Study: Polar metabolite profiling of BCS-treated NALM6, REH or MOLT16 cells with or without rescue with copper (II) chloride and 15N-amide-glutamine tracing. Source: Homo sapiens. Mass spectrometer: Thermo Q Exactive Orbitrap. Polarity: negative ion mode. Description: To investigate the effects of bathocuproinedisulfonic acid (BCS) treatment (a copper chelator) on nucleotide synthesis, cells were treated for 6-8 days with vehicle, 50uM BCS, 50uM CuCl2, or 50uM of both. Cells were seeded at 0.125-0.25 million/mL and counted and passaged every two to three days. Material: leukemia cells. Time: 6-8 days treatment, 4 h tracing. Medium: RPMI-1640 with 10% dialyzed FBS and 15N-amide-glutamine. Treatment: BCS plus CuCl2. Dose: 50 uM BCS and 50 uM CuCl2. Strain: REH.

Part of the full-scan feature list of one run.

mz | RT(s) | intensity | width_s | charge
362.994 | 455 | 2.3e6 | 6 | 1
228.014 | 455 | 2.1e6 | 3 | -
274.001 | 455 | 1.4e6 | 6 | 1
175.026 | 455 | 1.4e6 | 15 | -
110.993 | 455 | 1.3e6 | 13 | -
272.003 | 455 | 1.0e6 | 5 | -
109.042 | 455 | 8.3e5 | 9 | -
83.025 | 455 | 8.2e5 | 9 | -
196.980 | 455 | 7.7e5 | 7 | -
242.029 | 455 | 7.0e5 | 7 | -
269.040 | 455 | 5.7e5 | 3 | -
397.041 | 455 | 4.7e5 | 9 | -
230.011 | 455 | 4.5e5 | 3 | -
106.042 | 455 | 4.3e5 | 9 | -
287.059 | 455 | 4.0e5 | 6 | -
291.084 | 455 | 3.6e5 | 3 | -
136.053 | 455 | 3.0e5 | 12 | -
122.038 | 455 | 2.7e5 | 12 | -
245.016 | 455 | 2.7e5 | 7 | -
245.079 | 455 | 2.6e5 | 3 | -
121.054 | 455 | 2.5e5 | 12 | -
321.001 | 455 | 2.3e5 | 6 | -
134.038 | 455 | 2.2e5 | 10 | -
150.069 | 455 | 2.2e5 | 10 | -
120.058 | 455 | 2.2e5 | 15 | -
118.043 | 455 | 1.8e5 | 9 | -
111.022 | 455 | 1.8e5 | 9 | -
190.095 | 457 | 1.8e6 | 9 | -
790.939 | 457 | 1.6e6 | 7 | -
80.965 | 457 | 1.2e6 | 9 | -
122.993 | 457 | 1.1e6 | 12 | -
180.068 | 457 | 1.1e6 | 9 | -
213.983 | 457 | 8.8e5 | 22 | -
212.076 | 457 | 6.5e5 | 7 | -
98.025 | 457 | 4.8e5 | 9 | -
255.234 | 457 | 4.7e5 | 11 | -
121.001 | 457 | 4.6e5 | 10 | -
168.985 | 457 | 4.4e5 | 10 | -
367.007 | 457 | 4.3e5 | 8 | 1
137.037 | 457 | 3.9e5 | 25 | -
164.990 | 457 | 3.8e5 | 7 | -
205.988 | 457 | 3.3e5 | 6 | -
172.959 | 457 | 3.3e5 | 12 | -
152.037 | 457 | 3.2e5 | 12 | -
151.053 | 457 | 3.0e5 | 7 | -
136.042 | 457 | 2.8e5 | 22 | -
148.053 | 457 | 2.8e5 | 15 | -
168.014 | 457 | 2.7e5 | 24 | -
113.026 | 457 | 2.5e5 | 12 | -
166.056 | 457 | 2.4e5 | 9 | -
99.020 | 457 | 2.4e5 | 9 | -
121.043 | 457 | 2.3e5 | 15 | -
98.743 | 457 | 2.3e5 | 7 | -
135.058 | 457 | 2.3e5 | 24 | -
431.095 | 457 | 2.2e5 | 8 | -
143.109 | 457 | 1.9e5 | 15 | -
135.988 | 457 | 1.9e5 | 9 | -
183.014 | 457 | 1.9e5 | 21 | -
154.964 | 457 | 1.7e5 | 9 | -
350.976 | 458 | 2.6e6 | 4 | 1
303.975 | 458 | 1.8e6 | 3 | 1
275.980 | 458 | 1.7e6 | 3 | -
273.977 | 458 | 1.5e6 | 4 | 1
276.988 | 458 | 1.5e6 | 4 | -
586.993 | 458 | 1.1e6 | 7 | -
277.944 | 458 | 8.8e5 | 3 | -
426.938 | 458 | 8.1e5 | 6 | 1
625.950 | 458 | 6.7e5 | 3 | -
261.981 | 458 | 6.4e5 | 4 | -
232.974 | 458 | 5.6e5 | 5 | -
245.972 | 458 | 4.8e5 | 4 | -
233.982 | 458 | 4.7e5 | 4 | -
242.983 | 458 | 3.9e5 | 6 | -
245.982 | 458 | 2.9e5 | 4 | -
227.006 | 458 | 2.7e5 | 6 | -
321.985 | 458 | 2.6e5 | 4 | -
395.177 | 458 | 2.2e5 | 4 | -
416.947 | 458 | 2.2e5 | 4 | -
258.978 | 458 | 2.0e5 | 6 | -
398.956 | 458 | 2.0e5 | 4 | -
277.996 | 458 | 1.9e5 | 6 | -
138.004 | 458 | 2.4e6 | 10 | -
181.993 | 458 | 2.3e6 | 12 | 1
165.042 | 458 | 8.4e5 | 9 | -
141.021 | 458 | 8.0e5 | 10 | -
162.042 | 458 | 7.5e5 | 12 | -
153.021 | 458 | 6.1e5 | 7 | -
132.058 | 458 | 4.3e5 | 15 | -
201.042 | 458 | 4.3e5 | 10 | -
118.016 | 458 | 3.6e5 | 10 | -
123.017 | 458 | 3.2e5 | 10 | -
185.988 | 458 | 3.0e5 | 10 | -
151.983 | 458 | 2.6e5 | 9 | -
132.032 | 458 | 2.3e5 | 10 | -
130.043 | 458 | 1.7e5 | 12 | -
217.036 | 458 | 1.7e5 | 7 | -
461.075 | 460 | 2.2e6 | 8 | -
382.966 | 460 | 2.1e6 | 6 | 1
406.044 | 460 | 1.8e6 | 3 | -
249.062 | 460 | 1.6e6 | 3 | -
323.063 | 460 | 1.6e6 | 3 | -
323.043 | 460 | 1.5e6 | 3 | 1
233.048 | 460 | 1.5e6 | 3 | -
189.023 | 460 | 1.4e6 | 6 | -
374.078 | 460 | 1.3e6 | 3 | -
277.038 | 460 | 1.3e6 | 3 | 1
476.086 | 460 | 9.4e5 | 3 | -
319.047 | 460 | 9.1e5 | 4 | -
293.052 | 460 | 8.4e5 | 7 | 1
275.998 | 460 | 8.2e5 | 8 | -
275.042 | 460 | 7.4e5 | 7 | -
298.003 | 460 | 7.3e5 | 8 | -
460.079 | 460 | 7.3e5 | 3 | -
253.003 | 460 | 6.6e5 | 4 | -
265.057 | 460 | 5.6e5 | 9 | -
131.017 | 460 | 5.4e5 | 10 | -
531.117 | 460 | 4.9e5 | 6 | 1
479.085 | 460 | 4.9e5 | 6 | -
279.053 | 460 | 4.8e5 | 4 | -
215.021 | 460 | 4.8e5 | 10 | -
275.022 | 460 | 4.7e5 | 3 | -
249.043 | 460 | 4.4e5 | 4 | -
232.052 | 460 | 4.3e5 | 4 | -
405.048 | 460 | 4.3e5 | 4 | -
407.064 | 460 | 4.1e5 | 6 | -
363.038 | 460 | 4.0e5 | 9 | -
231.052 | 460 | 4.0e5 | 8 | -
398.058 | 460 | 3.7e5 | 5 | -
276.041 | 460 | 3.5e5 | 4 | -
286.920 | 460 | 3.4e5 | 6 | -
453.090 | 460 | 3.4e5 | 9 | -
458.903 | 460 | 3.3e5 | 6 | -
295.886 | 460 | 3.3e5 | 4 | -
261.043 | 460 | 3.2e5 | 4 | -
335.063 | 460 | 3.1e5 | 7 | -
401.058 | 460 | 3.1e5 | 7 | -
303.036 | 460 | 3.1e5 | 8 | -
290.033 | 460 | 2.9e5 | 8 | -
437.075 | 460 | 2.8e5 | 4 | -
125.026 | 460 | 2.8e5 | 9 | -
245.031 | 460 | 2.6e5 | 4 | -
263.042 | 460 | 2.5e5 | 4 | -
247.047 | 460 | 2.4e5 | 9 | -
297.883 | 460 | 2.2e5 | 6 | -
339.003 | 460 | 2.1e5 | 4 | -
379.979 | 460 | 2.1e5 | 6 | -
243.032 | 460 | 2.0e5 | 9 | -
225.042 | 460 | 2.0e5 | 6 | -
487.095 | 460 | 2.0e5 | 4 | -
307.068 | 460 | 1.9e5 | 8 | -
230.068 | 460 | 1.9e5 | 7 | -
530.122 | 460 | 1.9e5 | 4 | -
192.031 | 460 | 1.8e5 | 9 | -
347.044 | 460 | 1.8e5 | 4 | -
378.049 | 460 | 1.8e5 | 4 | -
361.059 | 460 | 1.7e5 | 6 | -
228.014 | 461 | 6.7e5 | 4 | -
229.987 | 464 | 1.5e6 | 4 | -
274.001 | 464 | 8.9e5 | 4 | -
275.980 | 464 | 6.5e5 | 5 | -
303.975 | 464 | 5.9e5 | 4 | -
131.018 | 464 | 1.8e5 | 6 | -
233.048 | 466 | 6.6e5 | 3 | -
220.036 | 466 | 4.4e5 | 5 | -
364.992 | 467 | 2.7e6 | 3 | 1
586.994 | 467 | 2.2e6 | 3 | 1
375.075 | 467 | 1.8e6 | 3 | -
320.044 | 467 | 1.8e6 | 3 | -
461.076 | 467 | 1.7e6 | 3 | 1
382.966 | 467 | 1.7e6 | 3 | 1
304.037 | 467 | 1.7e6 | 3 | -
406.044 | 467 | 1.6e6 | 3 | 1
323.044 | 467 | 1.0e6 | 3 | 1
390.038 | 467 | 9.8e5 | 3 | -
362.994 | 467 | 9.2e5 | 3 | -
476.086 | 467 | 8.7e5 | 3 | -
249.062 | 467 | 7.2e5 | 3 | -
335.017 | 467 | 7.2e5 | 3 | -
426.938 | 467 | 6.8e5 | 3 | -
351.012 | 467 | 5.9e5 | 3 | 1
405.048 | 467 | 4.9e5 | 3 | -
319.048 | 467 | 4.9e5 | 3 | -
419.066 | 467 | 4.8e5 | 3 | -
380.987 | 467 | 4.6e5 | 3 | 1
374.079 | 467 | 4.4e5 | 4 | -
363.039 | 467 | 4.2e5 | 3 | -
333.020 | 467 | 4.2e5 | 3 | -
389.054 | 467 | 4.2e5 | 3 | -
460.079 | 467 | 4.0e5 | 3 | -
277.038 | 467 | 3.9e5 | 3 | -
531.118 | 467 | 3.2e5 | 6 | 1
384.051 | 467 | 3.0e5 | 3 | -
298.003 | 467 | 2.9e5 | 3 | -
322.047 | 467 | 2.9e5 | 3 | -
437.075 | 467 | 2.8e5 | 3 | -
407.064 | 467 | 2.8e5 | 3 | -
453.090 | 467 | 2.6e5 | 3 | -
458.904 | 467 | 2.5e5 | 4 | -
523.076 | 467 | 2.5e5 | 3 | -
279.054 | 467 | 2.3e5 | 4 | -
475.090 | 467 | 2.3e5 | 6 | -
347.044 | 467 | 2.2e5 | 3 | -
584.977 | 467 | 2.2e5 | 3 | -
555.021 | 467 | 2.0e5 | 3 | -
249.043 | 467 | 2.0e5 | 3 | -
293.177 | 467 | 1.9e5 | 5 | -
493.066 | 467 | 1.9e5 | 3 | -
275.022 | 467 | 1.9e5 | 3 | -
322.059 | 467 | 1.8e5 | 3 | -
303.053 | 467 | 1.7e5 | 3 | -
362.055 | 467 | 1.7e5 | 3 | -
229.987 | 467 | 2.7e6 | 3 | 1
276.988 | 467 | 1.1e6 | 3 | 1
275.014 | 467 | 1.1e6 | 3 | -
274.001 | 467 | 8.7e5 | 3 | -
228.014 | 467 | 7.8e5 | 3 | -
275.980 | 467 | 5.7e5 | 3 | -
255.234 | 467 | 5.6e5 | 3 | -
273.977 | 467 | 5.5e5 | 3 | -
303.975 | 467 | 4.7e5 | 3 | -
410.961 | 467 | 4.4e5 | 3 | -
121.001 | 467 | 3.5e5 | 4 | -
164.990 | 467 | 2.8e5 | 7 | -
261.981 | 467 | 2.6e5 | 3 | -
277.944 | 467 | 2.5e5 | 3 | -
416.948 | 467 | 2.5e5 | 3 | -
245.016 | 467 | 2.4e5 | 3 | -
283.265 | 467 | 2.2e5 | 4 | -
166.056 | 467 | 2.1e5 | 7 | -
183.031 | 467 | 2.1e5 | 15 | -
291.084 | 467 | 2.0e5 | 3 | -
98.743 | 467 | 1.9e5 | 4 | -
242.177 | 467 | 1.7e5 | 10 | -
80.965 | 470 | 1.5e6 | 24 | -
75.009 | 470 | 1.5e6 | 6 | -
89.025 | 470 | 1.2e6 | 16 | -
110.993 | 470 | 7.3e5 | 7 | -
122.993 | 470 | 6.2e5 | 9 | -
74.025 | 470 | 5.4e5 | 12 | -
98.025 | 470 | 4.9e5 | 13 | -
83.025 | 470 | 4.8e5 | 10 | -
88.988 | 470 | 3.5e5 | 6 | -
85.005 | 470 | 2.6e5 | 10 | -
138.021 | 471 | 2.7e6 | 4 | -
88.004 | 471 | 1.3e6 | 6 | -
257.031 | 471 | 1.3e6 | 3 | 1
135.032 | 471 | 1.0e6 | 24 | -
191.040 | 471 | 7.1e5 | 6 | -
233.031 | 471 | 6.2e5 | 9 | 1
243.052 | 471 | 5.4e5 | 3 | -
192.053 | 471 | 4.9e5 | 9 | -
259.047 | 471 | 3.9e5 | 4 | -
110.026 | 471 | 3.2e5 | 12 | -
367.007 | 471 | 3.1e5 | 4 | -
404.064 | 471 | 2.6e5 | 4 | -
189.053 | 471 | 2.6e5 | 21 | -
431.096 | 471 | 2.3e5 | 6 | -
231.052 | 471 | 2.0e5 | 3 | -
277.057 | 471 | 2.0e5 | 4 | -
217.036 | 471 | 1.8e5 | 7 | -
406.044 | 473 | 2.7e6 | 4 | 1
382.966 | 473 | 2.5e6 | 3 | 1
383.048 | 473 | 2.4e6 | 3 | 1
409.044 | 473 | 2.2e6 | 4 | 1
390.038 | 473 | 1.3e6 | 4 | -
505.066 | 473 | 1.1e6 | 4 | 1
304.049 | 473 | 1.0e6 | 3 | -
382.064 | 473 | 9.6e5 | 4 | 1
408.060 | 473 | 9.0e5 | 4 | 1
389.054 | 473 | 7.3e5 | 4 | -
419.066 | 473 | 6.7e5 | 4 | -
479.086 | 473 | 6.6e5 | 6 | 1
405.048 | 473 | 6.5e5 | 4 | -
424.055 | 473 | 6.4e5 | 4 | -
398.058 | 473 | 6.1e5 | 4 | 1
405.061 | 473 | 6.1e5 | 4 | -
331.049 | 473 | 6.0e5 | 4 | 1
401.058 | 473 | 5.8e5 | 3 | -
504.083 | 473 | 5.6e5 | 4 | -
422.005 | 473 | 5.5e5 | 4 | 1
381.080 | 473 | 5.2e5 | 4 | -
523.077 | 473 | 5.0e5 | 4 | 1
294.994 | 473 | 4.9e5 | 4 | -
364.053 | 473 | 4.6e5 | 6 | -
305.052 | 473 | 4.6e5 | 4 | -
229.977 | 473 | 4.5e5 | 4 | -
291.009 | 473 | 4.3e5 | 4 | -
249.043 | 473 | 4.2e5 | 4 | -
303.037 | 473 | 4.0e5 | 4 | -
319.048 | 473 | 3.8e5 | 6 | -
409.026 | 473 | 3.6e5 | 4 | -
381.032 | 473 | 3.6e5 | 4 | -
575.108 | 473 | 3.6e5 | 6 | -
262.058 | 473 | 3.5e5 | 4 | -
407.064 | 473 | 3.5e5 | 4 | -
403.033 | 473 | 3.5e5 | 3 | -
298.004 | 473 | 3.3e5 | 4 | -
425.059 | 473 | 3.3e5 | 6 | 1
421.044 | 473 | 3.2e5 | 6 | -
350.055 | 473 | 2.9e5 | 3 | -
372.972 | 473 | 2.9e5 | 4 | -
365.054 | 473 | 2.8e5 | 4 | -
584.978 | 473 | 2.8e5 | 4 | -
335.063 | 473 | 2.8e5 | 6 | -
321.047 | 473 | 2.5e5 | 6 | -
334.048 | 473 | 2.5e5 | 3 | -
295.886 | 473 | 2.5e5 | 4 | -
347.044 | 473 | 2.5e5 | 4 | -
433.044 | 473 | 2.4e5 | 6 | -
303.053 | 473 | 2.4e5 | 4 | -
320.063 | 473 | 2.3e5 | 4 | -
357.095 | 473 | 2.3e5 | 16 | -
294.084 | 473 | 2.2e5 | 4 | -
503.085 | 473 | 2.2e5 | 6 | -
549.989 | 473 | 2.2e5 | 6 | -
286.057 | 473 | 2.2e5 | 6 | -
494.098 | 473 | 2.1e5 | 6 | -
325.999 | 473 | 2.1e5 | 4 | -
460.093 | 473 | 2.1e5 | 9 | -
286.920 | 473 | 2.1e5 | 6 | -
555.022 | 473 | 2.0e5 | 6 | -
423.059 | 473 | 2.0e5 | 9 | -
377.074 | 473 | 2.0e5 | 4 | -
392.065 | 473 | 1.9e5 | 4 | -
373.023 | 473 | 1.9e5 | 9 | -
423.071 | 473 | 1.8e5 | 9 | -
317.033 | 473 | 1.8e5 | 4 | -
405.085 | 473 | 1.7e5 | 9 | -
229.036 | 473 | 1.7e5 | 4 | -
245.972 | 473 | 8.5e5 | 4 | -
406.044 | 477 | 1.7e6 | 3 | 1
505.066 | 477 | 7.0e5 | 3 | -
405.061 | 477 | 5.2e5 | 4 | -
504.083 | 477 | 4.4e5 | 4 | -
427.055 | 477 | 3.1e5 | 9 | -
403.033 | 477 | 3.0e5 | 4 | -
325.999 | 477 | 2.9e5 | 4 | -
584.978 | 477 | 2.5e5 | 9 | -
575.107 | 477 | 2.0e5 | 4 | -
96.970 | 477 | 2.8e5 | 13 | -
206.032 | 479 | 1.4e6 | 10 | -
350.976 | 479 | 8.3e5 | 3 | -
162.042 | 479 | 6.1e5 | 15 | -
141.021 | 479 | 4.7e5 | 10 | -
192.024 | 479 | 3.6e5 | 9 | -
118.016 | 479 | 3.3e5 | 15 | -
119.037 | 479 | 2.9e5 | 9 | -
127.005 | 479 | 2.7e5 | 21 | -
218.032 | 479 | 2.2e5 | 9 | -
159.031 | 479 | 2.1e5 | 9 | -
113.026 | 479 | 1.9e5 | 9 | -
192.053 | 479 | 1.9e5 | 7 | -
171.031 | 480 | 2.0e6 | 9 | -
276.988 | 480 | 1.1e6 | 4 | 1
276.041 | 480 | 9.7e5 | 6 | -
175.026 | 480 | 8.0e5 | 10 | -
233.048 | 480 | 5.7e5 | 6 | -
255.234 | 480 | 4.7e5 | 10 | -
625.950 | 480 | 4.6e5 | 9 | -
319.048 | 480 | 4.4e5 | 6 | -
791.941 | 480 | 4.3e5 | 7 | -
245.972 | 480 | 4.2e5 | 4 | -
243.052 | 480 | 4.2e5 | 9 | -
249.043 | 480 | 4.1e5 | 6 | -
405.048 | 480 | 4.0e5 | 6 | -
792.936 | 480 | 3.6e5 | 6 | -
350.054 | 480 | 3.4e5 | 5 | -
153.021 | 480 | 3.2e5 | 9 | -
277.944 | 480 | 3.2e5 | 3 | -
189.053 | 480 | 3.0e5 | 12 | -
279.053 | 480 | 2.8e5 | 6 | -
364.070 | 480 | 2.7e5 | 9 | -
234.063 | 480 | 2.7e5 | 7 | -
407.064 | 480 | 2.4e5 | 7 | -
347.044 | 480 | 2.3e5 | 6 | -
426.071 | 480 | 2.3e5 | 4 | -
151.998 | 480 | 2.1e5 | 9 | -
395.000 | 480 | 1.9e5 | 14 | -
431.078 | 480 | 1.7e5 | 4 | -
245.031 | 480 | 1.7e5 | 7 | -
433.080 | 482 | 1.9e6 | 5 | 1
477.070 | 482 | 1.7e6 | 5 | 1
382.966 | 482 | 1.7e6 | 2 | 1
409.044 | 482 | 1.4e6 | 2 | -
380.065 | 482 | 1.1e6 | 5 | 1
346.079 | 482 | 1.1e6 | 5 | 1
403.061 | 482 | 1.1e6 | 2 | 1
377.053 | 482 | 9.8e5 | 6 | -
361.058 | 482 | 9.5e5 | 5 | -
375.038 | 482 | 9.3e5 | 6 | -
426.938 | 482 | 8.1e5 | 6 | -
408.060 | 482 | 7.6e5 | 3 | -
335.018 | 482 | 6.4e5 | 2 | -
336.075 | 482 | 6.3e5 | 6 | -
351.012 | 482 | 6.3e5 | 2 | 1
393.050 | 482 | 5.7e5 | 7 | -
331.049 | 482 | 5.5e5 | 9 | -
334.059 | 482 | 5.2e5 | 4 | -
327.048 | 482 | 5.0e5 | 3 | -
365.053 | 482 | 4.8e5 | 5 | -
